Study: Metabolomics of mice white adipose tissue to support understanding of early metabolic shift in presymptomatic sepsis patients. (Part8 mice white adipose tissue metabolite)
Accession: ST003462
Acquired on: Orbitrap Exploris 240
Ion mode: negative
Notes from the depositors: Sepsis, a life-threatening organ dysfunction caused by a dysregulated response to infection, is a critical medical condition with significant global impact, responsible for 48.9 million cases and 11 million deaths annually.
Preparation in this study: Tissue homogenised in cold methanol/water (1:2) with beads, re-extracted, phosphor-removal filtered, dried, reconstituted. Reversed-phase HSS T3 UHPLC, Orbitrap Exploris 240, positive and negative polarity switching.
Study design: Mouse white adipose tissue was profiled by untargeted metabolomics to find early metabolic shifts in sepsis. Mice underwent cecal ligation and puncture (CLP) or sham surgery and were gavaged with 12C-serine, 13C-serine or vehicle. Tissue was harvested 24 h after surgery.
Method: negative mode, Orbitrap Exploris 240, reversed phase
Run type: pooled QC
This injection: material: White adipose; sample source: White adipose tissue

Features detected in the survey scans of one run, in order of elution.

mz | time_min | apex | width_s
317.932 | 1.57 | 5.7e4 | 3
417.948 | 1.57 | 5.7e4 | 3
272.934 | 1.57 | 5.7e4 | 3
250.002 | 1.57 | 5.5e4 | 3
262.905 | 1.57 | 5.0e4 | 3
83.014 | 1.57 | 4.9e4 | 3
331.948 | 1.57 | 4.9e4 | 3
188.913 | 1.57 | 4.6e4 | 4
448.875 | 1.57 | 3.5e4 | 4
318.933 | 1.57 | 3.2e4 | 3
306.989 | 1.58 | 1.0e5 | 3
281.905 | 1.58 | 9.0e4 | 5
319.878 | 1.58 | 7.9e4 | 5
351.861 | 1.58 | 7.7e4 | 4
353.858 | 1.58 | 7.0e4 | 4
435.867 | 1.58 | 6.7e4 | 3
338.891 | 1.58 | 5.7e4 | 5
313.889 | 1.58 | 4.7e4 | 5
290.088 | 1.58 | 3.8e4 | 2
214.861 | 1.58 | 3.5e4 | 4
102.934 | 1.59 | 6.3e4 | 29
178.884 | 1.59 | 5.7e4 | 5
115.004 | 1.60 | 5.4e4 | 4
221.903 | 1.60 | 4.1e4 | 3
257.819 | 1.62 | 1.4e5 | 10
255.822 | 1.62 | 1.3e5 | 12
195.811 | 1.62 | 1.2e5 | 29
100.934 | 1.62 | 1.0e5 | 3
125.018 | 1.62 | 7.7e4 | 4
228.081 | 1.62 | 5.3e4 | 3
606.075 | 1.62 | 5.0e4 | 6
287.926 | 1.62 | 3.6e4 | 7
257.879 | 1.62 | 3.2e4 | 3
221.842 | 1.63 | 1.7e5 | 30
275.089 | 1.63 | 9.0e4 | 3
248.887 | 1.64 | 3.6e4 | 6
283.856 | 1.69 | 8.9e4 | 13
85.947 | 1.69 | 7.2e4 | 7
102.934 | 1.69 | 6.2e4 | 5
119.908 | 1.69 | 6.2e4 | 7
171.879 | 1.69 | 5.2e4 | 27
215.905 | 1.69 | 4.0e4 | 13
295.882 | 1.69 | 3.8e4 | 7
163.897 | 1.69 | 3.6e4 | 7
101.934 | 1.69 | 3.5e4 | 7
115.921 | 1.69 | 3.4e4 | 10
145.881 | 1.70 | 6.0e4 | 18
203.844 | 1.70 | 3.6e4 | 29
111.020 | 1.73 | 4.8e4 | 4
155.010 | 1.74 | 3.7e4 | 3
453.786 | 1.75 | 5.5e4 | 26
461.795 | 1.76 | 4.9e4 | 26
463.794 | 1.76 | 4.9e4 | 28
155.910 | 1.76 | 4.7e4 | 16
219.863 | 1.78 | 2.1e5 | 28
123.902 | 1.78 | 1.7e5 | 26
199.899 | 1.78 | 1.6e5 | 29
153.913 | 1.78 | 1.4e5 | 28
223.902 | 1.78 | 1.2e5 | 29
238.875 | 1.78 | 1.2e5 | 29
144.923 | 1.78 | 1.1e5 | 13
123.878 | 1.78 | 1.0e5 | 11
173.926 | 1.78 | 9.8e4 | 13
293.885 | 1.78 | 9.4e4 | 16
248.904 | 1.78 | 8.1e4 | 29
91.912 | 1.78 | 7.7e4 | 26
119.908 | 1.78 | 7.2e4 | 3
275.919 | 1.78 | 6.2e4 | 27
242.888 | 1.78 | 6.2e4 | 15
315.864 | 1.78 | 4.9e4 | 29
285.853 | 1.78 | 4.7e4 | 15
163.941 | 1.79 | 1.6e5 | 29
213.873 | 1.79 | 1.2e5 | 16
102.934 | 1.79 | 7.1e4 | 15
352.854 | 1.79 | 7.0e4 | 26
252.916 | 1.79 | 6.7e4 | 15
656.715 | 1.79 | 5.9e4 | 23
157.863 | 1.79 | 4.9e4 | 13
309.856 | 1.79 | 3.8e4 | 29
303.913 | 1.80 | 7.1e4 | 26
205.936 | 1.80 | 3.5e4 | 22
263.866 | 1.80 | 3.4e4 | 23
239.903 | 1.81 | 1.3e5 | 30
233.931 | 1.81 | 1.3e5 | 41
179.936 | 1.81 | 1.2e5 | 29
254.982 | 1.81 | 1.2e5 | 4
465.787 | 1.81 | 8.0e4 | 29
257.914 | 1.81 | 6.8e4 | 30
101.941 | 1.82 | 1.4e5 | 27
143.935 | 1.82 | 1.1e5 | 29
133.907 | 1.82 | 9.5e4 | 29
262.003 | 1.82 | 8.4e4 | 3
419.933 | 1.82 | 7.1e4 | 3
582.866 | 1.82 | 6.9e4 | 3
158.908 | 1.82 | 5.2e4 | 9
103.920 | 1.82 | 4.8e4 | 29
318.953 | 1.82 | 4.6e4 | 3
276.913 | 1.82 | 4.0e4 | 3
122.894 | 1.82 | 3.9e4 | 29
250.965 | 1.84 | 1.2e5 | 3
328.982 | 1.84 | 1.0e5 | 3
240.937 | 1.84 | 7.7e4 | 3
170.833 | 1.84 | 7.4e4 | 31
242.934 | 1.84 | 6.7e4 | 3
217.004 | 1.84 | 5.6e4 | 3
270.010 | 1.84 | 5.4e4 | 3
169.907 | 1.84 | 4.9e4 | 28
374.987 | 1.84 | 4.3e4 | 3
299.919 | 1.84 | 3.5e4 | 12
183.848 | 1.85 | 8.4e4 | 13
162.893 | 1.85 | 5.4e4 | 30
334.838 | 1.85 | 5.1e4 | 15
149.887 | 1.85 | 4.0e4 | 9
511.793 | 1.86 | 9.1e4 | 29
98.907 | 1.86 | 4.1e4 | 20
185.884 | 1.86 | 3.2e4 | 29
422.953 | 1.88 | 5.1e4 | 3
246.965 | 1.90 | 3.3e4 | 30
180.900 | 1.91 | 1.6e5 | 29
203.104 | 1.91 | 1.2e5 | 3
182.897 | 1.91 | 5.0e4 | 29
188.933 | 1.91 | 3.4e4 | 53
307.856 | 1.92 | 1.3e5 | 36
344.866 | 1.92 | 7.3e4 | 28
326.830 | 1.92 | 6.7e4 | 27
197.890 | 1.92 | 4.6e4 | 20
210.885 | 1.92 | 4.1e4 | 19
153.900 | 1.92 | 3.8e4 | 14
175.025 | 1.93 | 9.8e4 | 3
231.871 | 1.93 | 8.6e4 | 30
265.851 | 1.93 | 6.0e4 | 29
221.947 | 1.93 | 5.0e4 | 24
484.789 | 1.93 | 3.3e4 | 15
263.913 | 1.93 | 3.2e4 | 4
148.879 | 1.94 | 8.5e4 | 29
307.903 | 1.94 | 5.7e4 | 3
285.909 | 1.96 | 3.2e4 | 29
327.966 | 1.97 | 2.1e5 | 4
337.994 | 1.97 | 1.2e5 | 3
353.913 | 1.97 | 6.1e4 | 3
355.910 | 1.97 | 4.4e4 | 3
340.943 | 1.97 | 4.1e4 | 3
321.930 | 1.97 | 3.7e4 | 3
498.785 | 1.98 | 3.8e4 | 29
136.863 | 1.99 | 1.6e5 | 25
336.859 | 2.00 | 1.4e5 | 28
338.859 | 2.00 | 6.1e4 | 30
275.880 | 2.00 | 4.6e4 | 29
494.790 | 2.02 | 5.1e4 | 30
129.867 | 2.03 | 1.5e5 | 28
123.878 | 2.03 | 9.3e4 | 15
141.912 | 2.03 | 5.0e4 | 29
496.790 | 2.03 | 4.5e4 | 29
100.934 | 2.04 | 2.0e5 | 5
187.874 | 2.04 | 1.9e5 | 26
129.936 | 2.04 | 1.7e5 | 9
197.808 | 2.04 | 1.6e5 | 29
189.870 | 2.04 | 1.3e5 | 10
165.844 | 2.04 | 9.0e4 | 10
143.884 | 2.04 | 8.3e4 | 28
199.805 | 2.04 | 8.0e4 | 9
228.846 | 2.04 | 8.0e4 | 28
265.890 | 2.04 | 7.3e4 | 26
230.843 | 2.04 | 5.7e4 | 29
119.908 | 2.04 | 5.3e4 | 3
210.879 | 2.04 | 4.9e4 | 8
177.845 | 2.04 | 3.8e4 | 10
211.918 | 2.04 | 3.8e4 | 18
150.876 | 2.04 | 3.2e4 | 26
134.988 | 2.05 | 8.1e4 | 2
174.041 | 2.07 | 3.3e4 | 3
201.957 | 2.09 | 1.7e5 | 3
232.975 | 2.09 | 1.6e5 | 4
229.952 | 2.09 | 1.4e5 | 4
332.900 | 2.09 | 1.1e5 | 4
183.947 | 2.09 | 9.6e4 | 3
169.899 | 2.09 | 8.3e4 | 8
185.963 | 2.09 | 7.1e4 | 4
464.943 | 2.09 | 7.0e4 | 3
392.886 | 2.09 | 6.6e4 | 4
172.947 | 2.09 | 6.4e4 | 4
179.928 | 2.09 | 6.2e4 | 8
410.887 | 2.09 | 5.0e4 | 3
322.872 | 2.09 | 4.6e4 | 4
376.927 | 2.09 | 4.2e4 | 3
169.952 | 2.09 | 3.3e4 | 4
187.978 | 2.11 | 1.8e5 | 3
346.880 | 2.11 | 1.8e5 | 4
99.926 | 2.11 | 1.7e5 | 3
188.949 | 2.11 | 1.4e5 | 5
229.972 | 2.11 | 1.4e5 | 4
268.978 | 2.11 | 1.3e5 | 3
420.916 | 2.11 | 1.3e5 | 4
231.099 | 2.11 | 1.2e5 | 4
157.968 | 2.11 | 1.2e5 | 4
144.959 | 2.11 | 9.4e4 | 5
203.014 | 2.11 | 9.2e4 | 3
313.005 | 2.11 | 6.6e4 | 3
267.944 | 2.11 | 6.1e4 | 4
234.976 | 2.11 | 5.9e4 | 3
